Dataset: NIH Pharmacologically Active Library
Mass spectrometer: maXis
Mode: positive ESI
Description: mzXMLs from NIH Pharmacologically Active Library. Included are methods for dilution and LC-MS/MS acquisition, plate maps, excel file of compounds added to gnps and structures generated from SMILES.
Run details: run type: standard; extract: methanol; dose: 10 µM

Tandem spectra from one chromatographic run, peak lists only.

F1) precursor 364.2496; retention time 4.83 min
```
(91.017, 603)
(94.996, 1199)
(98.042, 558)
(109.046, 2347)
(115.056, 1053)
(124.112, 596)
(125.021, 3135)
(126.025, 590)
(144.082, 1180)
(155.031, 6733)
(156.036, 1365)
(158.017, 1276)
(162.097, 609)
(171.029, 1675)
(172.028, 565)
(173.042, 4341)
(189.038, 1047)
(226.164, 1218)
(236.181, 882)
(268.209, 10000)
(269.210, 4036)
(332.219, 1498)
```

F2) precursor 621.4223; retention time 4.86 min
```
(123.076, 303)
(168.109, 333)
(213.118, 289)
(221.026, 326)
(223.861, 274)
(297.325, 281)
(348.201, 348)
(368.385, 370)
(387.056, 363)
(403.113, 385)
(471.478, 303)
(479.001, 444)
(523.521, 363)
(532.071, 281)
(538.426, 407)
(573.278, 333)
(601.793, 296)
(604.413, 341)
(613.563, 311)
(616.292, 311)
(619.583, 289)
(621.415, 10000)
```

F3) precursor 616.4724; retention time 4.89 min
```
(212.007, 5000)
(240.955, 6787)
(264.815, 5181)
(267.829, 7144)
(270.985, 8750)
(271.073, 7319)
(287.163, 5537)
(292.860, 7500)
(335.138, 10000)
(360.864, 7856)
(385.235, 6431)
(394.120, 5356)
(397.847, 8037)
(413.967, 6250)
(419.012, 6250)
(460.214, 8931)
(482.807, 5894)
(530.819, 6431)
(557.340, 6787)
(561.289, 5181)
(572.292, 5000)
(573.335, 6606)
```

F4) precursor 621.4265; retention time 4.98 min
```
(216.098, 4391)
(225.060, 5364)
(232.921, 4146)
(233.082, 3901)
(258.089, 4878)
(268.145, 5122)
(271.145, 3901)
(287.105, 4146)
(306.072, 3779)
(317.135, 5364)
(354.158, 5364)
(354.858, 3779)
(400.890, 4146)
(414.800, 4755)
(429.733, 4755)
(471.434, 4146)
(485.005, 3779)
(488.835, 4024)
(533.265, 4755)
(602.115, 4633)
(614.322, 4510)
(619.401, 10000)
```

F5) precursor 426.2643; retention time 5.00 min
```
(78.042, 767)
(84.041, 851)
(101.043, 851)
(130.065, 1074)
(134.069, 725)
(153.069, 753)
(154.077, 963)
(177.008, 753)
(181.075, 1241)
(217.047, 10000)
(218.048, 725)
(219.058, 698)
(225.054, 656)
(234.207, 684)
(235.060, 3989)
(236.081, 698)
(254.192, 7725)
(255.196, 1799)
(256.193, 795)
(317.099, 656)
(356.138, 781)
(365.229, 1199)
```

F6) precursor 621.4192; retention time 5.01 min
```
(147.058, 2000)
(158.065, 2920)
(178.101, 2000)
(240.960, 1838)
(249.235, 1730)
(274.855, 2433)
(291.159, 2054)
(296.828, 1946)
(337.978, 1838)
(367.957, 2000)
(409.242, 1838)
(440.774, 2108)
(447.304, 2864)
(464.760, 1783)
(477.469, 2756)
(502.808, 1838)
(537.359, 2054)
(537.405, 2000)
(538.375, 1946)
(541.279, 2162)
(619.399, 5352)
(621.418, 10000)
```

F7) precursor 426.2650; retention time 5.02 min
```
(101.041, 1213)
(111.059, 941)
(116.053, 1027)
(126.057, 718)
(126.129, 1609)
(130.068, 1225)
(152.058, 804)
(173.072, 1225)
(212.145, 829)
(213.144, 1015)
(217.046, 9146)
(218.049, 928)
(219.047, 941)
(226.158, 767)
(235.058, 4529)
(252.177, 916)
(254.192, 10000)
(255.195, 4556)
(256.194, 2463)
(269.078, 779)
(329.212, 891)
(343.364, 730)
```

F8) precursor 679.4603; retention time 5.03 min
```
(105.037, 2842)
(135.006, 2527)
(140.135, 1790)
(231.002, 1632)
(237.926, 1842)
(251.087, 1947)
(261.142, 2053)
(288.889, 2106)
(340.200, 2053)
(344.224, 1790)
(402.834, 2000)
(411.953, 2368)
(437.180, 1473)
(439.451, 2211)
(485.080, 2000)
(507.959, 2053)
(515.225, 2000)
(520.720, 1685)
(565.404, 1947)
(567.086, 2106)
(637.150, 1790)
(679.461, 10000)
```

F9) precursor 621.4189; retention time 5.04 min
```
(131.001, 2773)
(144.090, 1732)
(208.130, 2573)
(241.071, 1732)
(382.769, 1732)
(442.490, 2625)
(450.734, 1486)
(457.997, 1931)
(464.254, 1534)
(472.923, 1534)
(487.859, 1387)
(491.713, 1337)
(522.716, 1732)
(531.067, 1387)
(537.383, 1732)
(537.997, 2476)
(538.431, 1683)
(539.397, 1337)
(603.108, 1534)
(619.397, 1683)
(619.648, 1683)
(621.415, 10000)
```

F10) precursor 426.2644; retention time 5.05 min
```
(98.973, 1556)
(101.042, 1655)
(101.951, 1655)
(123.116, 1688)
(126.030, 1523)
(126.134, 1622)
(144.071, 1490)
(145.948, 1755)
(148.081, 1523)
(173.074, 2947)
(191.060, 1556)
(214.144, 2847)
(217.048, 4966)
(218.048, 3774)
(230.153, 1622)
(236.069, 2351)
(250.091, 1523)
(254.190, 10000)
(255.192, 4966)
(256.191, 1589)
(330.881, 1556)
(380.824, 1622)
```

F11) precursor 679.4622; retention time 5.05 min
```
(128.956, 602)
(231.292, 679)
(402.230, 494)
(419.937, 540)
(437.201, 663)
(447.309, 540)
(471.301, 509)
(513.473, 555)
(520.851, 633)
(521.924, 710)
(524.478, 602)
(526.038, 509)
(527.481, 756)
(528.560, 880)
(545.060, 571)
(565.669, 587)
(633.342, 771)
(639.261, 509)
(646.954, 941)
(649.721, 540)
(666.283, 663)
(679.456, 10000)
```

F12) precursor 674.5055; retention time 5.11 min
```
(118.960, 9434)
(128.954, 7734)
(229.109, 8115)
(237.168, 8867)
(258.921, 9624)
(273.151, 5283)
(274.917, 7734)
(317.181, 6792)
(353.061, 7925)
(371.144, 9624)
(377.015, 7358)
(403.152, 7358)
(415.141, 5093)
(416.010, 6792)
(437.187, 6226)
(438.149, 10000)
(438.187, 9058)
(463.996, 5659)
(480.749, 5659)
(519.969, 6602)
(621.431, 6416)
(646.781, 9434)
```

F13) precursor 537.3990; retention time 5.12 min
```
(106.076, 3101)
(160.920, 3643)
(215.113, 3489)
(229.118, 3489)
(248.115, 3489)
(304.961, 2947)
(306.862, 3022)
(323.232, 2947)
(338.886, 3257)
(341.816, 3643)
(349.174, 2869)
(350.151, 3643)
(356.202, 3022)
(367.056, 3799)
(369.195, 3489)
(377.954, 3022)
(379.159, 3333)
(379.232, 3489)
(403.808, 3799)
(453.119, 4031)
(523.124, 4263)
(537.398, 10000)
```

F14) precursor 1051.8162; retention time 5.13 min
```
(196.964, 2461)
(339.260, 1832)
(365.141, 1624)
(403.352, 2042)
(455.907, 1885)
(498.093, 1780)
(516.793, 1675)
(537.396, 10000)
(538.397, 4189)
(539.379, 1885)
(539.407, 1937)
(540.404, 2198)
(580.788, 1624)
(675.546, 1675)
(717.272, 2146)
(759.348, 1780)
(764.017, 2566)
(766.054, 2512)
(781.790, 1675)
(784.776, 1571)
(910.919, 2356)
(921.994, 1675)
```

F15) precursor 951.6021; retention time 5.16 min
```
(185.928, 1613)
(245.127, 2258)
(269.882, 1752)
(286.849, 1567)
(303.121, 3457)
(392.254, 1936)
(437.198, 10000)
(437.256, 1705)
(437.363, 2856)
(438.194, 5806)
(455.185, 2212)
(537.362, 1843)
(537.399, 3779)
(538.366, 1659)
(583.694, 1797)
(668.777, 1613)
(699.842, 2028)
(718.072, 2120)
(770.806, 1890)
(790.133, 2212)
(802.659, 1890)
(817.842, 1890)
```

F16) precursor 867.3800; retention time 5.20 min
```
(53.020, 431)
(314.006, 438)
(321.271, 365)
(354.270, 350)
(396.895, 358)
(437.185, 453)
(452.179, 336)
(452.876, 314)
(453.167, 10000)
(454.172, 3059)
(455.172, 1343)
(456.172, 467)
(498.284, 387)
(573.168, 328)
```

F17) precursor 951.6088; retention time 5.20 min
```
(288.814, 306)
(437.192, 10000)
(438.197, 3982)
(439.192, 1099)
(537.399, 351)
```

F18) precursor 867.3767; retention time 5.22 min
```
(137.873, 394)
(155.109, 519)
(222.882, 488)
(226.951, 457)
(245.176, 446)
(259.065, 457)
(303.694, 446)
(307.155, 425)
(327.400, 415)
(395.164, 425)
(396.427, 467)
(426.414, 612)
(449.242, 394)
(453.167, 10000)
(453.433, 633)
(454.170, 3030)
(455.166, 1732)
(456.168, 820)
(456.893, 446)
(467.509, 394)
(542.942, 394)
(590.083, 405)
```

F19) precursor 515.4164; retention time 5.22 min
```
(115.018, 2847)
(119.081, 3333)
(120.091, 3333)
(143.015, 5557)
(144.021, 3889)
(154.952, 3125)
(161.029, 3057)
(175.049, 3818)
(213.158, 2917)
(217.047, 2847)
(249.050, 3889)
(259.054, 3125)
(276.034, 2986)
(319.027, 2639)
(355.774, 2847)
(380.870, 2986)
(383.077, 3750)
(394.883, 3472)
(437.100, 3818)
(437.178, 10000)
(438.204, 2639)
(439.175, 3264)
```

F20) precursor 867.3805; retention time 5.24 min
```
(128.956, 3674)
(172.114, 3674)
(241.099, 4082)
(279.038, 5000)
(329.030, 3877)
(331.142, 4490)
(338.886, 3264)
(353.166, 3164)
(394.852, 3877)
(403.861, 3469)
(437.163, 5205)
(437.196, 3572)
(452.078, 3572)
(453.156, 10000)
(454.173, 7041)
(500.829, 3877)
(533.261, 3572)
(570.973, 3774)
(596.813, 3674)
(601.104, 4695)
(674.812, 3674)
(739.062, 4695)
```

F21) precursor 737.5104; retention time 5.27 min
```
(183.019, 1415)
(206.053, 2075)
(234.918, 1383)
(262.921, 1132)
(277.933, 1289)
(285.994, 1257)
(373.888, 1163)
(391.210, 1195)
(437.176, 1572)
(510.987, 1226)
(517.156, 1478)
(522.393, 1415)
(526.833, 1195)
(537.416, 1447)
(538.418, 1572)
(594.929, 1132)
(610.157, 1163)
(628.703, 1321)
(648.789, 1163)
(704.929, 1226)
(735.526, 1824)
(737.500, 10000)
```

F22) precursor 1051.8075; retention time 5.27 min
```
(212.213, 941)
(220.143, 853)
(245.077, 1206)
(258.960, 1030)
(263.111, 1235)
(430.200, 1000)
(437.197, 1030)
(463.689, 1265)
(476.688, 1030)
(524.820, 912)
(530.934, 970)
(537.291, 1588)
(537.394, 10000)
(538.402, 5708)
(539.349, 941)
(539.387, 912)
(539.443, 1206)
(539.503, 1177)
(560.875, 1118)
(796.351, 970)
(796.683, 941)
(944.016, 1294)
```

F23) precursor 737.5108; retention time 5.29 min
```
(217.097, 8197)
(314.161, 9800)
(344.128, 6198)
(366.177, 6799)
(406.838, 8197)
(428.216, 8798)
(429.288, 7200)
(431.844, 7597)
(457.520, 7597)
(496.691, 10000)
(519.172, 7396)
(533.744, 6398)
(537.406, 6599)
(538.066, 8197)
(552.085, 6599)
(569.938, 7997)
(576.815, 6999)
(603.156, 6999)
(612.026, 6398)
(616.367, 6398)
(715.361, 7597)
(729.290, 6599)
```

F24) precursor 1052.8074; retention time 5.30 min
```
(107.970, 878)
(132.983, 858)
(136.070, 739)
(288.943, 858)
(339.393, 778)
(346.221, 938)
(388.428, 718)
(417.876, 778)
(438.984, 839)
(479.694, 878)
(514.904, 878)
(536.281, 778)
(537.397, 10000)
(538.397, 6465)
(538.454, 839)
(539.396, 2495)
(594.089, 938)
(770.983, 1058)
(771.790, 759)
(776.275, 839)
(784.108, 898)
(854.066, 759)
```

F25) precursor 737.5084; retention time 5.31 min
```
(173.079, 372)
(216.980, 432)
(250.831, 363)
(269.176, 458)
(273.224, 380)
(297.006, 484)
(303.115, 398)
(340.838, 450)
(350.027, 372)
(357.830, 354)
(357.887, 467)
(399.882, 354)
(428.838, 363)
(445.267, 441)
(448.307, 372)
(479.855, 372)
(508.703, 372)
(521.318, 372)
(620.886, 363)
(626.244, 380)
(703.733, 424)
(737.502, 10000)
```

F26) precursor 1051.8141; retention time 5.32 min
```
(129.056, 1697)
(158.965, 973)
(329.225, 1063)
(358.776, 769)
(370.225, 928)
(382.040, 792)
(428.830, 883)
(438.204, 1810)
(448.142, 814)
(462.441, 1222)
(537.393, 10000)
(538.392, 4253)
(538.458, 928)
(539.406, 1697)
(555.654, 995)
(579.810, 837)
(709.304, 1222)
(759.991, 814)
(795.328, 950)
(824.692, 1041)
(836.888, 814)
(886.048, 883)
```

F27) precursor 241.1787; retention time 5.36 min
```
(101.949, 2910)
(114.952, 3806)
(116.002, 2837)
(130.976, 2837)
(157.096, 2986)
(158.103, 2986)
(165.106, 4253)
(166.873, 3582)
(166.921, 3433)
(168.073, 3284)
(171.109, 10000)
(181.045, 3059)
(186.123, 2537)
(193.076, 2537)
(196.109, 2164)
(197.107, 3879)
(197.999, 3955)
(199.011, 2761)
(210.130, 2388)
(212.105, 3284)
(223.117, 3284)
(224.139, 2837)
```

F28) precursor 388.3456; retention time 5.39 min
```
(97.064, 4646)
(109.100, 3635)
(127.002, 3232)
(127.071, 4343)
(129.987, 4749)
(149.024, 4443)
(172.104, 3535)
(198.097, 3232)
(220.881, 3435)
(225.042, 10000)
(240.922, 3232)
(243.931, 3232)
(253.872, 4343)
(260.891, 4243)
(288.865, 4646)
(296.197, 2930)
(300.029, 4041)
(305.160, 4343)
(318.270, 2627)
(333.060, 4949)
(371.213, 4749)
(381.196, 5151)
```

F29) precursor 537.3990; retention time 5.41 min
```
(133.084, 8664)
(179.967, 6333)
(198.986, 8664)
(201.117, 7663)
(225.957, 6497)
(233.079, 5832)
(236.063, 5832)
(256.011, 7499)
(265.979, 7499)
(266.931, 7663)
(268.090, 7335)
(280.926, 7335)
(306.876, 7165)
(311.261, 5832)
(322.052, 6831)
(360.319, 5999)
(370.773, 6831)
(400.010, 10000)
(403.916, 8166)
(419.207, 7499)
(432.469, 7335)
(517.146, 7832)
```

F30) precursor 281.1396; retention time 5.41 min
```
(103.054, 6372)
(105.066, 4834)
(107.085, 4504)
(113.111, 3186)
(133.063, 10000)
(149.020, 5386)
(166.015, 3735)
(168.923, 4944)
(177.909, 3406)
(192.032, 3845)
(197.081, 2637)
(202.120, 4614)
(213.888, 3845)
(222.743, 1538)
(222.918, 2527)
```

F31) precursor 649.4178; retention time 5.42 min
```
(138.076, 2961)
(221.006, 3552)
(237.162, 2302)
(243.093, 2961)
(271.158, 3289)
(281.868, 2764)
(299.068, 2632)
(313.872, 3223)
(326.259, 2566)
(364.841, 2896)
(376.007, 2368)
(384.194, 2961)
(423.214, 2302)
(437.167, 2830)
(467.751, 3420)
(474.702, 2896)
(565.133, 2368)
(580.266, 2632)
(596.117, 3027)
(603.405, 5195)
(630.080, 3027)
(649.411, 10000)
```

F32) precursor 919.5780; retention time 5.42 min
```
(213.112, 4556)
(230.086, 5547)
(249.017, 5146)
(277.925, 4355)
(321.939, 5840)
(328.963, 4653)
(348.978, 4158)
(358.964, 4851)
(369.184, 4355)
(406.332, 5942)
(439.200, 4158)
(480.959, 5742)
(521.714, 5146)
(537.392, 8418)
(538.404, 10000)
(565.964, 7227)
(673.014, 4158)
(677.977, 8120)
(690.271, 4653)
(723.715, 4355)
(789.998, 8120)
(886.214, 4456)
```

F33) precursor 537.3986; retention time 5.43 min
```
(80.111, 1637)
(107.046, 1490)
(188.026, 1746)
(201.999, 1455)
(217.076, 1818)
(230.128, 1600)
(234.991, 1455)
(242.990, 1345)
(244.068, 1637)
(247.056, 1600)
(248.915, 1782)
(257.172, 1455)
(289.873, 2036)
(291.061, 1564)
(321.923, 2036)
(345.007, 1600)
(410.019, 1672)
(421.422, 1418)
(424.476, 1782)
(462.128, 1709)
(525.256, 1600)
(537.394, 10000)
```

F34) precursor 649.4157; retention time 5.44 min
```
(176.936, 1653)
(233.078, 1942)
(242.925, 1405)
(260.001, 1736)
(271.132, 1736)
(303.143, 1653)
(338.122, 1653)
(353.233, 1447)
(366.832, 2314)
(368.962, 1322)
(394.321, 1694)
(404.837, 1488)
(405.814, 1570)
(437.183, 1694)
(438.199, 1322)
(447.215, 1322)
(460.794, 1859)
(537.396, 1777)
(603.416, 1901)
(604.404, 1901)
(621.386, 1447)
(649.412, 10000)
```

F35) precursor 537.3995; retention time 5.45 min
```
(129.996, 1653)
(133.066, 1653)
(210.985, 1896)
(212.935, 1572)
(216.976, 1896)
(222.981, 1774)
(234.259, 2419)
(247.927, 1814)
(297.902, 1936)
(310.212, 1613)
(317.050, 2419)
(332.222, 1693)
(337.119, 1613)
(342.910, 1572)
(346.878, 1532)
(391.320, 1733)
(434.935, 1532)
(439.851, 2057)
(474.724, 1613)
(490.332, 1532)
(534.392, 1613)
(537.393, 10000)
```

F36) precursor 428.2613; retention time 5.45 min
```
(98.094, 883)
(125.021, 1011)
(141.019, 787)
(150.047, 787)
(153.068, 1349)
(157.043, 883)
(159.029, 2103)
(167.083, 835)
(190.839, 803)
(197.966, 803)
(204.895, 979)
(219.041, 7593)
(220.042, 1188)
(221.041, 1381)
(236.185, 2151)
(237.053, 4768)
(310.840, 867)
(332.218, 10000)
(333.220, 2744)
(334.218, 1509)
(335.240, 963)
(428.262, 1926)
```

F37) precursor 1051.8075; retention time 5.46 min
```
(243.304, 723)
(324.027, 804)
(437.195, 1840)
(438.189, 854)
(447.330, 706)
(475.748, 788)
(476.952, 657)
(512.990, 854)
(536.151, 640)
(537.391, 10000)
(537.613, 706)
(537.669, 673)
(538.399, 5024)
(539.392, 2201)
(540.402, 1182)
(705.102, 640)
(739.711, 723)
(797.861, 657)
(831.508, 969)
(943.165, 821)
(1011.107, 804)
(1049.811, 788)
```

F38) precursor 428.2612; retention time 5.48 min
```
(119.092, 1460)
(132.092, 1428)
(142.962, 1682)
(152.063, 1333)
(159.000, 1555)
(159.033, 1333)
(159.078, 1809)
(161.017, 1555)
(173.045, 1650)
(174.115, 1650)
(174.983, 1523)
(211.940, 1333)
(219.044, 2920)
(225.013, 1396)
(237.052, 4221)
(237.083, 1619)
(250.140, 1492)
(301.168, 1714)
(332.220, 10000)
(333.220, 2856)
(363.197, 1428)
(428.256, 2285)
```

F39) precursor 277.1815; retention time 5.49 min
```
(65.028, 4139)
(95.053, 3792)
(101.946, 1552)
(106.064, 10000)
(107.077, 4654)
(134.094, 3535)
(138.966, 3535)
(148.117, 3275)
(150.945, 5604)
(176.916, 3879)
(181.925, 3965)
(190.167, 3535)
(194.029, 3361)
(204.172, 603)
(207.051, 3361)
(216.953, 1379)
(233.161, 4223)
(254.070, 2069)
```

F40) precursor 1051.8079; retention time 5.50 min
```
(176.979, 453)
(238.168, 432)
(310.766, 453)
(400.205, 566)
(403.045, 412)
(463.310, 505)
(468.035, 443)
(536.750, 412)
(537.331, 546)
(537.391, 10000)
(537.633, 432)
(538.398, 4871)
(539.389, 2131)
(540.393, 978)
(540.429, 525)
(541.419, 422)
(542.413, 412)
(648.959, 474)
(801.581, 494)
(837.274, 536)
(851.862, 443)
(857.360, 505)
```

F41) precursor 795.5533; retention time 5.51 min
```
(128.952, 1108)
(182.908, 1302)
(216.909, 1108)
(249.113, 1498)
(266.983, 1400)
(314.899, 1726)
(326.860, 1238)
(339.066, 1172)
(340.846, 1172)
(349.141, 1238)
(383.083, 1140)
(383.146, 977)
(389.024, 1172)
(403.956, 1140)
(537.395, 1564)
(550.762, 1205)
(562.751, 1302)
(589.991, 1042)
(675.386, 1238)
(714.242, 1108)
(734.782, 1238)
(795.545, 10000)
```

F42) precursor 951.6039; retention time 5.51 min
```
(179.893, 2062)
(237.076, 1168)
(259.100, 1478)
(265.962, 1753)
(266.957, 1443)
(301.150, 1375)
(428.059, 1306)
(435.302, 1409)
(437.195, 7148)
(438.188, 2474)
(438.214, 1478)
(504.277, 1409)
(518.052, 1237)
(537.393, 10000)
(538.398, 3093)
(539.375, 1581)
(616.687, 1203)
(732.765, 1203)
(736.012, 1375)
(815.242, 1203)
(866.159, 1272)
(947.576, 1890)
```

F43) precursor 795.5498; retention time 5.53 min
```
(136.007, 6863)
(155.962, 7059)
(199.121, 7059)
(254.139, 9804)
(279.158, 8431)
(283.122, 6667)
(330.135, 6471)
(410.160, 8627)
(410.471, 8235)
(430.707, 6471)
(436.168, 6667)
(472.926, 6275)
(502.023, 7647)
(526.978, 7255)
(530.337, 7647)
(537.375, 6471)
(537.412, 6863)
(538.407, 7255)
(546.924, 10000)
(666.719, 7059)
(707.725, 6471)
(768.298, 8235)
```

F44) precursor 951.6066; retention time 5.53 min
```
(122.115, 3044)
(137.058, 2795)
(158.969, 2671)
(219.004, 2610)
(294.159, 2299)
(369.203, 2671)
(429.238, 3354)
(435.159, 2795)
(436.181, 4473)
(437.176, 3850)
(438.204, 2112)
(438.324, 3167)
(439.292, 3291)
(472.848, 2920)
(536.838, 2795)
(537.395, 7642)
(538.364, 2920)
(538.404, 10000)
(582.045, 2361)
(595.063, 2671)
(607.739, 3416)
(649.857, 2112)
```

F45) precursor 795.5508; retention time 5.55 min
```
(107.968, 1097)
(173.011, 1223)
(176.083, 1191)
(201.114, 1505)
(237.076, 1254)
(279.178, 1505)
(328.950, 1160)
(332.755, 1317)
(391.182, 1348)
(418.865, 1160)
(420.859, 1097)
(497.791, 1285)
(537.395, 2007)
(538.842, 1129)
(539.419, 1129)
(546.785, 1630)
(575.291, 1818)
(616.317, 1317)
(637.044, 1129)
(684.396, 1191)
(747.021, 1191)
(795.550, 10000)
```

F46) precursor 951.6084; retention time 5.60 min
```
(116.066, 855)
(256.123, 815)
(312.093, 1193)
(368.427, 1014)
(379.795, 895)
(392.324, 914)
(416.221, 835)
(437.189, 10000)
(438.143, 835)
(438.201, 3240)
(531.745, 835)
(536.340, 895)
(537.385, 7314)
(538.391, 2942)
(538.684, 815)
(541.394, 934)
(545.719, 815)
(590.639, 1133)
(620.781, 795)
(705.244, 954)
(736.839, 815)
(939.183, 815)
```

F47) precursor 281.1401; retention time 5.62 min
```
(101.949, 2749)
(105.065, 5498)
(120.059, 3562)
(133.061, 10000)
(150.967, 2688)
(165.113, 1687)
(197.923, 1750)
(210.852, 1750)
(217.960, 1813)
(221.216, 2625)
(245.061, 2188)
(265.071, 3062)
```

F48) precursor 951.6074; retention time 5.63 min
```
(113.061, 1725)
(153.055, 1345)
(223.894, 1433)
(274.828, 1404)
(303.120, 1257)
(330.074, 1345)
(356.886, 1462)
(413.857, 1169)
(420.455, 1404)
(436.040, 1608)
(436.164, 1930)
(437.193, 10000)
(438.197, 4707)
(438.316, 2047)
(439.194, 2925)
(439.308, 2222)
(451.177, 1228)
(499.137, 1666)
(537.391, 6489)
(537.747, 1140)
(538.394, 5557)
(539.392, 4270)
```

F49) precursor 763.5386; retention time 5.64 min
```
(134.997, 1936)
(148.978, 2688)
(172.938, 2043)
(239.996, 2527)
(249.163, 1720)
(250.152, 2849)
(269.078, 2419)
(302.845, 2903)
(406.183, 1936)
(424.099, 2043)
(437.178, 1774)
(489.182, 2097)
(516.182, 1774)
(537.397, 10000)
(538.400, 5000)
(540.385, 2473)
(540.418, 2366)
(555.893, 2903)
(571.482, 2258)
(577.335, 1774)
(602.349, 2419)
(705.434, 1774)
```

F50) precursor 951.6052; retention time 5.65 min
```
(313.188, 1742)
(329.221, 1895)
(346.895, 1477)
(347.121, 1895)
(357.153, 2122)
(366.679, 1553)
(437.194, 10000)
(438.195, 2159)
(438.226, 1932)
(438.317, 5303)
(439.187, 1553)
(463.164, 1932)
(529.581, 1780)
(535.939, 1515)
(537.392, 4092)
(538.391, 2993)
(539.432, 1704)
(554.275, 1553)
(635.136, 1818)
(808.488, 1970)
(863.601, 1704)
(872.044, 1515)
```

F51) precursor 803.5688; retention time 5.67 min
```
(224.860, 386)
(233.095, 418)
(234.091, 442)
(239.916, 362)
(240.836, 370)
(289.153, 836)
(332.693, 378)
(357.713, 330)
(381.826, 466)
(452.679, 330)
(458.060, 394)
(459.241, 346)
(503.312, 482)
(537.216, 346)
(537.393, 10000)
(538.194, 402)
(538.396, 5771)
(539.391, 2732)
(539.557, 354)
(540.399, 723)
(540.478, 378)
(600.362, 362)
```

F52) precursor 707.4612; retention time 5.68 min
```
(194.034, 7636)
(214.923, 8733)
(215.104, 7093)
(250.185, 7276)
(273.132, 8909)
(293.153, 10000)
(306.875, 7636)
(313.195, 9275)
(389.185, 6545)
(399.890, 8001)
(403.208, 7093)
(456.825, 7459)
(500.165, 7093)
(504.988, 7093)
(537.428, 7636)
(579.983, 6182)
(603.409, 7093)
(604.422, 6545)
(610.613, 6910)
(653.266, 6910)
(661.487, 7276)
(687.993, 6365)
```

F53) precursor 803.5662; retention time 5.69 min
```
(170.957, 508)
(222.099, 520)
(242.975, 473)
(289.154, 1241)
(290.932, 473)
(327.205, 508)
(409.206, 485)
(467.062, 544)
(486.071, 662)
(495.985, 497)
(525.494, 485)
(527.092, 698)
(528.752, 555)
(532.016, 674)
(537.390, 10000)
(537.491, 532)
(537.592, 555)
(538.394, 5825)
(538.698, 497)
(539.394, 886)
(540.392, 1075)
(550.234, 544)
```

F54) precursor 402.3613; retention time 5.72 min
```
(96.115, 2593)
(120.078, 2593)
(138.980, 1975)
(154.851, 1790)
(154.925, 2161)
(161.004, 3210)
(164.092, 1605)
(190.938, 1605)
(212.923, 2593)
(230.098, 3210)
(241.086, 2654)
(254.183, 3643)
(282.955, 1729)
(283.263, 10000)
(284.251, 2839)
(285.256, 1914)
(294.138, 2222)
(317.716, 3457)
(326.248, 3025)
(332.827, 2407)
(379.961, 1790)
(386.276, 1914)
```

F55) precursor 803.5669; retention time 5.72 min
```
(77.032, 1434)
(93.955, 1511)
(129.984, 1783)
(204.994, 1279)
(283.300, 1628)
(289.924, 1318)
(291.135, 1356)
(327.933, 1163)
(340.665, 1705)
(354.802, 1899)
(457.012, 1356)
(527.873, 1318)
(531.171, 1202)
(537.393, 10000)
(538.391, 5815)
(539.393, 1395)
(540.395, 1511)
(541.630, 1434)
(588.807, 1666)
(593.714, 1550)
(668.796, 1279)
(671.078, 1628)
```

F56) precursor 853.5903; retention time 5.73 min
```
(158.959, 2468)
(210.233, 2849)
(315.096, 2279)
(337.095, 3418)
(337.119, 2786)
(341.154, 2405)
(386.175, 2595)
(387.690, 2089)
(403.132, 3037)
(414.971, 2405)
(427.853, 2913)
(493.086, 2025)
(502.893, 2659)
(529.205, 2152)
(537.395, 5127)
(538.422, 3228)
(541.728, 2025)
(543.981, 3101)
(552.687, 7090)
(646.664, 2468)
(673.840, 3545)
(853.585, 10000)
```

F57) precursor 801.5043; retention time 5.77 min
```
(140.958, 1740)
(146.874, 2292)
(158.962, 1740)
(257.133, 1501)
(287.145, 1501)
(323.883, 1621)
(349.930, 1858)
(385.037, 2174)
(403.212, 2253)
(459.266, 1660)
(510.333, 1779)
(534.147, 1423)
(537.394, 10000)
(538.389, 2015)
(554.406, 1344)
(572.733, 1383)
(626.601, 1423)
(630.274, 1383)
(654.848, 1423)
(672.868, 1581)
(683.400, 1344)
(801.503, 4229)
```

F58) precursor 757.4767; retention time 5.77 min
```
(170.094, 1425)
(195.227, 1202)
(243.114, 1140)
(251.853, 1646)
(257.139, 1171)
(258.306, 1487)
(258.917, 1234)
(294.131, 1140)
(332.225, 2025)
(334.216, 1456)
(408.098, 1171)
(444.764, 1202)
(448.171, 1202)
(463.974, 1140)
(537.394, 3513)
(538.388, 3069)
(583.380, 1329)
(597.862, 1646)
(618.041, 1202)
(621.589, 1329)
(749.104, 1140)
(757.467, 10000)
```

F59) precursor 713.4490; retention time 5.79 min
```
(111.046, 982)
(140.080, 564)
(142.938, 709)
(186.079, 644)
(219.125, 628)
(232.089, 612)
(259.116, 644)
(262.110, 564)
(271.142, 676)
(301.163, 676)
(331.168, 676)
(375.210, 580)
(405.177, 822)
(409.169, 676)
(432.824, 547)
(455.269, 822)
(596.496, 580)
(602.383, 789)
(623.079, 580)
(627.484, 709)
(633.025, 709)
(713.445, 10000)
```

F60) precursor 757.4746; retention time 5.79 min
```
(185.049, 1439)
(237.100, 1628)
(311.215, 1326)
(345.180, 1477)
(350.886, 1553)
(389.106, 1364)
(389.852, 1364)
(407.174, 1326)
(457.753, 1439)
(467.922, 1666)
(479.253, 1326)
(537.380, 2727)
(538.382, 1742)
(539.432, 1477)
(553.783, 1439)
(563.152, 1515)
(580.035, 2046)
(605.489, 2084)
(617.334, 1895)
(737.481, 1439)
(747.912, 1364)
(757.471, 10000)
```

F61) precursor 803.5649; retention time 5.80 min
```
(134.062, 2654)
(216.985, 3538)
(231.080, 2585)
(257.105, 3401)
(260.791, 2517)
(292.175, 3469)
(331.221, 2449)
(390.253, 2380)
(407.158, 2654)
(421.079, 2517)
(455.019, 3130)
(480.112, 2449)
(485.794, 2380)
(510.271, 2788)
(521.786, 2993)
(537.396, 10000)
(600.357, 2517)
(600.913, 2654)
(605.077, 2449)
(642.995, 2856)
(670.156, 3469)
(801.496, 4285)
```

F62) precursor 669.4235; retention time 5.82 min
```
(149.012, 630)
(157.081, 544)
(183.100, 630)
(185.076, 659)
(202.157, 587)
(228.744, 673)
(243.114, 1089)
(257.858, 559)
(261.116, 544)
(330.663, 802)
(386.179, 759)
(431.071, 573)
(435.230, 1189)
(466.185, 602)
(531.180, 559)
(537.388, 1060)
(578.593, 587)
(589.329, 630)
(616.015, 530)
(640.847, 573)
(662.901, 587)
(669.419, 10000)
```

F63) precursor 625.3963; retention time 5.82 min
```
(155.069, 1287)
(157.085, 708)
(163.957, 650)
(183.102, 636)
(199.090, 1214)
(227.128, 781)
(230.117, 665)
(233.088, 650)
(243.118, 693)
(244.952, 751)
(287.142, 737)
(303.140, 636)
(313.029, 636)
(347.152, 708)
(375.192, 693)
(378.407, 824)
(461.560, 853)
(506.027, 679)
(529.933, 650)
(603.258, 693)
(623.393, 751)
(625.388, 10000)
```
